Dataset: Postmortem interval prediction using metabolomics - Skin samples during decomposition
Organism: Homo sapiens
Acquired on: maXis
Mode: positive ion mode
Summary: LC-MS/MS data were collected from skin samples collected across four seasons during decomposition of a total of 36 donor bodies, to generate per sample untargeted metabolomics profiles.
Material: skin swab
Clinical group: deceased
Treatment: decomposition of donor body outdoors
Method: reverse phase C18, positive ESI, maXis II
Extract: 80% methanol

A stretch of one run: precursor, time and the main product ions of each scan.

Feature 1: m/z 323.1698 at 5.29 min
107.0515 46
133.0597 38
135.1200 36
163.1065 7
176.0543 35
176.0920 25
177.0798 45
178.9999 34
188.0897 30
194.0864 30
209.1140 18
217.1245 30
225.0571 16
225.9971 11
227.0265 31
230.1149 14
236.9731 20
241.0845 7
243.0887 21
260.0900 22
267.1380 34
271.0955 25
281.1124 22
285.1435 20
289.1709 33
305.2126 10
321.0735 36
321.1270 47
321.1754 100

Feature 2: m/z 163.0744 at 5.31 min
105.0344 43
163.0740 100

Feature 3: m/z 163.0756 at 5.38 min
105.0340 17
163.0755 100

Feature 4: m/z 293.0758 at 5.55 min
101.0540 10
149.0579 7
175.1444 5
215.0182 6
232.1202 7
233.0838 10
248.1965 6
263.2440 7
277.2193 13
291.1762 15
291.2199 5
293.0779 100

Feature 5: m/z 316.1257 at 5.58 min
95.0857 5
105.0352 6
109.1014 4
123.1160 4
127.1107 5
149.0605 100
150.0647 9
187.1348 4
189.1101 5
245.2292 9
253.2540 4
263.2373 14
279.2316 18
280.2391 5
281.2442 12
282.2531 3
297.2427 4
299.2571 17

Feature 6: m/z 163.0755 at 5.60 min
91.0563 9
105.0329 61
106.0406 7
106.8576 2
163.0775 100

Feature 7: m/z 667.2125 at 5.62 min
121.0450 7
127.1104 7
139.0087 4
163.1034 4
189.0917 7
221.0783 5
225.0880 6
233.0781 5
266.1095 6
301.1364 4
329.0638 8
337.0315 8
337.0984 100
338.0935 11
338.1129 14
339.1127 6
351.1219 5
351.2014 6
351.2253 7
353.0880 14
353.1632 7
355.2508 5
357.1966 5
366.8885 9
367.1313 5
368.2784 5
369.1922 4
371.1787 4
383.2532 4
411.2909 5
413.1475 6
467.3290 5
483.3216 4
664.2310 5
665.2686 5
665.4037 7

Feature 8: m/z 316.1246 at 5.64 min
105.0327 9
109.1043 3
141.1272 10
149.0600 100
150.0613 11
173.1171 3
175.0959 5
279.2301 20
280.2294 4
297.2419 8

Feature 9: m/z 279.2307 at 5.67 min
93.0636 70
97.1011 87
123.1004 65
123.1198 84
127.1126 66
165.1741 53
179.1434 93
181.1225 100
185.1180 65
204.0437 73
219.0545 70
219.2017 96
220.2196 38
227.0975 31
233.1910 53
233.2245 76
243.1724 92
244.1811 37
261.2261 70
275.1579 76
275.2994 25

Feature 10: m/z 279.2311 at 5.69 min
81.0567 50
111.1055 31
123.1244 79
149.0198 100
167.0207 35
177.1571 43
179.1470 51
187.1463 63
231.0166 53
243.2217 24
245.2410 20
251.2305 53
259.0725 22
261.1912 31
261.2250 37
277.1063 40

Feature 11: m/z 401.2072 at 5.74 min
124.0618 74
132.0845 70
143.1075 69
151.0747 76
163.0636 67
163.0813 84
163.9810 24
181.0582 64
212.1591 83
213.0815 56
231.1383 100
249.0466 59
266.0604 46
273.1772 83
289.0818 76
291.2823 64
293.1789 66
303.0206 23
327.2375 41
343.2094 71
345.1208 73
346.1227 76
349.3531 89
363.1996 50
399.3114 57

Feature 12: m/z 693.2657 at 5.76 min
267.9922 3
337.0987 7
339.1715 3
351.1200 48
352.1180 8
365.0375 6
365.1353 100
366.1400 18
399.0636 3
691.4315 4

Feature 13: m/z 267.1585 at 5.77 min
161.1219 22
185.0091 18
187.1359 5
203.1799 20
207.1960 6
207.2449 12
223.1996 18
240.0858 21
249.1545 15
249.2002 21
250.1232 23
250.1475 14
267.1568 100

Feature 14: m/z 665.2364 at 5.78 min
154.0987 6
169.0581 7
265.1089 5
289.1555 6
291.2032 5
309.1447 6
335.2061 8
336.9708 8
337.1068 100
338.0225 9
338.0808 5
338.1125 14
341.1899 5
341.2128 5
349.1633 7
350.1806 7
351.1177 78
351.2165 8
352.1057 9
352.1328 10
353.0500 7
353.0830 14
354.1998 5
355.1777 6
379.2350 5
395.2779 5
435.2332 6
452.2807 5
589.4169 5
609.2892 5
649.3025 6
663.1960 7
663.3062 7
663.4020 15
663.4404 15
665.2433 8

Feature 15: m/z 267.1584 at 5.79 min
97.0584 38
107.0922 37
111.1192 32
151.0876 42
151.1117 44
155.1378 41
161.1358 46
203.1596 40
205.1901 35
223.2049 100
231.1882 45
250.1933 43

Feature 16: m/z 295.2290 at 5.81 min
107.0906 100
109.0896 71
136.1102 18
141.0830 67
141.1422 51
174.1332 84
177.1647 57
188.1336 32
197.1510 48
231.1215 86
231.2190 67
237.2151 58
247.1599 47
249.9985 19
254.0412 49
255.2270 75
275.2713 33
276.1987 72
277.2126 63
278.1683 63
279.2272 77
293.1589 49
293.2085 67

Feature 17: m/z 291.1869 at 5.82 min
113.0947 19
125.1017 10
133.0929 22
149.0576 10
157.1094 16
165.0477 16
165.0889 19
171.0710 5
172.9456 18
179.0020 17
179.1057 33
217.0659 10
228.2376 10
233.0905 15
239.0976 12
245.1664 19
245.2009 8
253.2071 12
255.2309 20
263.2061 15
269.0409 8
273.1923 7
274.1697 9
275.1728 15
275.2030 26
289.1393 26
291.1895 100

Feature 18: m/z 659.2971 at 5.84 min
127.0400 4
133.0743 4
136.0884 3
194.1349 3
202.1007 5
209.0356 4
219.1768 4
253.0233 4
257.0800 5
261.1489 4
270.1454 3
281.1568 4
289.0740 4
289.1015 7
323.1986 4
337.1006 39
338.1083 6
344.6508 4
345.0734 5
345.1286 20
345.1772 100
345.2303 6
346.1583 14
346.1817 16
347.1859 8
347.2166 3
365.1432 10
386.9374 4
453.1636 4
471.2593 4
506.2674 5
585.3600 3
585.4134 3
624.2687 3
657.3060 3
657.3872 6

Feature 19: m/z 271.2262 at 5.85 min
105.0324 13
122.1046 7
153.0841 11
161.0802 12
184.1458 9
186.1420 9
211.2025 9
217.1861 11
218.2254 3
225.2159 11
235.2013 20
253.1149 11
253.1478 9
254.2189 15
271.2229 100

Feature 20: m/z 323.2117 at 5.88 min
98.9836 12
130.0975 16
138.9738 13
153.1521 13
155.1079 15
156.9901 42
159.0611 9
195.1621 11
201.0981 12
206.1570 12
213.0562 100
222.1048 12
265.0921 11
269.0606 9
269.1013 27
269.1233 34
307.2201 11
321.1946 12

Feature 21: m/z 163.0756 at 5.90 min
105.0337 86
163.0771 100

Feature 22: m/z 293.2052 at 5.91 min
95.0538 5
105.0674 12
153.0946 9
165.0909 5
182.0456 13
183.1761 8
187.1459 12
193.1660 12
196.9680 3
215.1214 7
218.2262 3
219.1546 11
239.0776 8
247.1982 8
256.2201 7
272.0659 3
274.2180 12
275.1125 8
275.2038 8
277.2027 8
291.2115 7
291.3361 6
293.2095 100

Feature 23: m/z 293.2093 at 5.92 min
105.0317 73
133.1025 69
182.0369 83
226.0170 44
235.0363 49
238.1032 100
272.3384 23
279.2287 43

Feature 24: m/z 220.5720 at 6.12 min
105.0132 30
105.0374 100
163.0651 85
163.0766 73
197.0119 17
212.9743 18
215.0253 58

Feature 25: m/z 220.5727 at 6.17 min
99.0840 10
105.0370 60
105.0663 8
163.0347 11
163.0755 100
164.0723 11
191.0043 8
197.0089 12

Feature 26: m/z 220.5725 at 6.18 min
105.0374 59
163.0719 100
179.0016 12
209.1712 15
215.0181 4

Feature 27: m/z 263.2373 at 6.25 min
83.0916 31
98.0703 17
107.0867 24
109.1005 21
151.0918 21
151.1535 30
152.1547 30
161.1310 23
162.1349 22
179.1795 27
241.1141 34
245.2241 100
257.1372 32
261.0612 22

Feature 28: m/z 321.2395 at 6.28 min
85.0999 11
105.0733 6
123.1259 8
151.0922 7
207.1225 10
239.2265 8
246.2224 11
257.1145 9
261.1125 9
263.2408 6
284.1914 7
295.0526 4
301.1442 9
302.1284 5
303.2181 7
313.1059 6
319.1699 6
319.2185 15
321.2374 100

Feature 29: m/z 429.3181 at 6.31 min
89.0622 3
107.0889 3
109.1026 4
113.0772 3
125.0615 3
159.1207 2
199.0815 3
217.0749 3
227.1284 2
229.2038 2
237.1632 3
256.1401 2
257.1544 2
265.0306 2
265.1013 3
269.2022 3
271.7146 2
273.2179 2
275.0404 2
293.2200 2
311.1994 2
332.1731 2
359.1139 3
359.2553 4
366.2210 2
371.1516 2
383.1573 3
391.0722 2
393.3317 2
395.2975 3
407.0295 2
409.3028 2
427.0623 3
427.1374 3
427.2957 2
429.3129 100

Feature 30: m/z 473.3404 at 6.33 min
85.0639 2
85.1082 2
87.0453 2
89.0536 2
90.0572 2
121.0625 3
126.0992 2
132.1081 3
166.0710 3
167.1078 4
171.0996 3
175.1419 2
180.0395 2
188.1539 3
189.0829 3
193.0795 2
204.1038 2
221.1410 4
247.2059 4
261.1118 6
279.1636 2
291.1844 2
291.2278 4
298.1370 3
315.1805 3
327.2062 3
332.2322 3
394.2052 2
413.0077 2
421.1288 2
437.3041 2
439.2994 2
454.2774 2
471.0526 3
471.1364 27
473.3416 100

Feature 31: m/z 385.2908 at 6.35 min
91.0415 2
131.0857 4
171.0022 4
175.1407 2
197.0440 4
199.1353 1
211.1327 3
215.1846 2
227.1989 3
270.1490 3
278.2387 2
280.2198 2
297.2479 2
309.1543 3
333.1717 1
338.3300 2
365.2799 3
365.9255 3
367.2971 2
367.3335 2
369.1895 1
369.2981 2
371.2064 2
382.2574 2
383.0410 1
383.2019 2
383.2231 2
383.2784 3
385.2906 100

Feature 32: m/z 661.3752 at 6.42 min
365.1345 100
366.1347 18
367.1424 4

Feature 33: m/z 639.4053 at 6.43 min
89.0537 3
101.0415 3
117.0931 3
145.0471 3
149.0499 4
163.0993 3
164.0424 4
171.0667 4
177.0352 3
215.0871 3
224.1515 4
229.0800 3
259.1123 8
271.1585 3
275.2081 3
283.1724 3
297.2373 3
298.2500 3
315.2893 3
338.1099 6
339.1125 4
341.2117 8
341.2600 11
347.2518 3
356.2392 3
366.1372 4
413.3377 3
415.2477 4
426.1682 3
461.3646 3
462.3494 3
526.2939 3
553.2947 5
604.3903 3
617.4501 4
639.4058 100

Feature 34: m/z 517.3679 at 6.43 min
85.1053 14
102.0553 10
133.0856 12
165.0865 9
171.0757 8
177.1111 15
183.1033 10
189.1161 9
195.0616 10
219.1125 8
219.1578 7
223.0352 10
227.2424 7
233.0892 10
239.1486 15
257.8946 10
261.2213 12
265.1762 7
271.2596 8
275.1380 7
277.0992 8
283.1227 7
293.2036 11
301.2132 6
319.2151 10
324.2173 7
399.2992 7
407.1855 9
417.1776 6
417.7401 12
441.2799 11
478.3395 8
499.3690 7
503.1398 7
515.3235 9
517.3734 100

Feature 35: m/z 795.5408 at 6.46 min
79.0663 1
117.0896 1
123.0659 1
161.0800 1
177.1148 2
178.1000 1
179.0514 2
289.1756 1
291.1905 1
309.2388 1
321.2511 1
357.2987 1
360.0710 1
365.1451 1
366.1146 1
410.2304 1
419.2280 1
459.2653 1
479.2535 1
479.3344 1
481.2519 1
482.3313 2
494.2810 2
550.1818 1
601.8716 1
639.3654 1
791.5509 1
791.6131 2
792.5142 2
792.5684 4
792.6069 2
793.3556 1
793.4161 1
793.4721 2
793.5235 3
795.5430 100

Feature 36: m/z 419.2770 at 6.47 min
111.0803 2
111.1197 2
133.0858 5
177.1143 1
189.0659 2
210.1147 2
221.1170 2
239.8571 2
240.7467 1
275.2082 2
292.1369 2
297.2590 1
297.2784 2
333.1712 2
335.1263 3
349.1569 2
353.1872 2
362.1500 3
372.1801 2
377.2007 1
395.7447 2
417.0782 2
417.2991 3
419.2730 100

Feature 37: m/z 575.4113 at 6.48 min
113.1269 1
133.0866 1
149.0615 1
163.0762 4
165.1353 1
167.1429 1
193.0848 2
208.1080 1
221.1405 2
227.1342 1
233.0745 2
235.1153 1
261.0840 2
261.1085 3
263.0716 2
263.1282 1
271.1482 2
271.1710 1
278.2014 2
282.9685 2
283.1506 2
311.0743 1
331.1754 1
336.9926 1
337.1073 12
338.1060 3
365.1330 10
366.1407 5
405.2047 1
407.1943 1
461.2704 1
555.3034 2
569.3669 2
573.3375 5
573.3995 9
575.4080 100

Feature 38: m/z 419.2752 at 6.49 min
89.0334 4
89.0606 5
105.0305 9
133.0850 5
163.0488 12
163.0745 19
164.0854 3
179.0411 4
185.1359 3
195.1170 3
206.9397 5
225.1249 3
227.2142 3
239.1357 5
239.1565 4
271.2588 3
283.1749 4
285.0158 3
289.1439 3
351.1393 3
354.0938 3
358.3255 3
365.1812 6
371.0789 5
371.1694 3
371.1982 6
373.1895 4
377.0231 3
380.1185 3
389.3075 4
390.3127 3
401.1785 3
402.2090 3
417.3039 3
417.3588 3
419.2759 100

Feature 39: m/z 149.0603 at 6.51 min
105.0370 31
149.0589 100

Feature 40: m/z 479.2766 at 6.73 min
89.0560 11
111.1089 12
133.0859 16
137.0014 15
167.0612 11
171.1228 11
177.1091 12
187.0812 13
191.0091 37
193.0611 25
200.9933 30
219.0064 100
220.0043 27
234.0652 11
236.9811 12
249.1186 20
255.1761 12
275.0755 44
283.1730 28
283.2077 11
284.1796 11
293.0745 14
297.1640 18
315.2906 11
325.2034 12
349.1348 53
350.1152 14
350.1515 11
383.2358 12
405.1678 11
405.2044 38
406.2069 17
407.2131 17
424.2324 11
465.3717 86
479.2796 71
